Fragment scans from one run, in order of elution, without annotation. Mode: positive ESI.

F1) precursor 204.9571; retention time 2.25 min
57.0702	1
81.0700	1
87.0014	1
87.0441	100
89.0598	1
90.9767	44
95.0856	1
105.0337	4
109.1014	1
111.0441	1
115.0391	2
121.1014	2
131.0192	2
135.1170	1
145.0349	2
145.1014	1
149.0235	14
149.0298	2
149.1324	1
159.0507	2
163.0453	3
177.0612	2
187.0457	5
187.0578	2
187.0824	5
187.1100	3

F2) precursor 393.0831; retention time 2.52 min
50.9434	2
80.9479	15
82.9447	3
84.1094	2
198.8617	4
208.8910	3
210.2401	2
217.2143	2
221.1995	3
287.2169	2
335.0936	6
383.8608	2
393.0818	100

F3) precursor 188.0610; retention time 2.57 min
50.9483	6
54.0399	5
63.9334	6
69.0700	12
82.9450	7
84.0444	7
111.0805	11
124.0761	6
128.0704	18
142.0350	11
147.0499	7
153.0911	12
165.0069	11
165.0608	13
170.0665	20
170.0811	12
188.0612	100

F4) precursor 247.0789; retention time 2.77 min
64.8886	2
67.0188	2
79.8820	3
80.9480	5
82.9449	19
84.9229	3
131.0189	4
155.0192	5
156.9549	3
157.0346	3
161.0296	12
171.7912	3
173.0298	9
175.0453	6
187.0456	4
191.0399	4
205.0561	3
212.1381	3
229.1293	3
229.2167	3
247.0790	100

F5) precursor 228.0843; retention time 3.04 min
168.1022	5
206.0444	8
209.9059	17
228.0845	100

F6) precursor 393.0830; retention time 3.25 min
55.9696	3
74.9207	4
75.9407	3
80.9480	22
82.9449	6
150.1705	3
156.9541	4
217.0684	9
239.1506	4
277.0897	8
332.3330	4
335.0948	12
342.2576	4
393.0807	100

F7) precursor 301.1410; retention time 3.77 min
80.9479	22
101.0503	5
265.0603	7
301.1404	100

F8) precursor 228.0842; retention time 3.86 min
80.9476	4
137.1243	4
156.0359	5
164.1070	4
168.1021	8
206.0445	9
209.9057	10
210.0746	8
224.1828	4
226.1666	4
228.0844	100

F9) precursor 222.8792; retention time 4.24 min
74.9309	2
75.0440	1
101.0599	1
103.0237	1
103.0391	2
109.0647	1
131.0188	1
138.9738	1
139.0391	2
145.0498	4
145.9852	1
149.0235	57
161.0448	3
164.8078	1
164.9207	100
167.0342	2
173.0297	3
177.0548	22
187.0451	2
204.8751	3
205.0380	1
205.0563	2
207.0324	1
214.0329	4

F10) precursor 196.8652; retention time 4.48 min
57.0702	4
71.0492	1
80.9479	100
81.0700	2
82.9449	4
83.0854	1
85.0589	2
85.0647	2
85.1011	1
95.0855	4
105.0338	1
105.0701	1
109.1012	4
121.1015	1
123.0804	4
129.0103	1
133.0349	1
137.0962	2
137.1327	2
138.9064	2
139.1118	1
141.0910	4
151.1482	2
161.0291	1
168.1444	1
178.9475	7
178.9954	1
179.0683	1
179.1058	3
179.1431	2

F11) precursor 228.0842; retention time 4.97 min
97.8997	3
150.0919	4
156.0362	4
168.1018	10
206.0443	6
209.9054	9
210.0736	7
219.0877	3
221.1052	7
228.0844	100

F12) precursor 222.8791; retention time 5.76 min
79.0213	1
87.9772	1
97.0285	1
101.0596	1
116.1310	1
139.0391	1
145.0497	3
149.0235	61
151.0009	2
155.0195	2
159.8396	1
161.0447	2
163.0865	1
164.9207	100
173.0297	4
177.0547	20
187.0457	2
204.8749	2
205.1108	1
214.0325	2

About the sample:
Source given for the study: environmental samples
Study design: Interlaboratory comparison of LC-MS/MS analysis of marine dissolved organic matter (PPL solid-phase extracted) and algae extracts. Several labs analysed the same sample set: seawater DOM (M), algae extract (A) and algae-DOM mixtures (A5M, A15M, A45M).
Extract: PPL solid-phase extraction
Material: algae extract 5% in marine DOM
Method: laboratory 24
Data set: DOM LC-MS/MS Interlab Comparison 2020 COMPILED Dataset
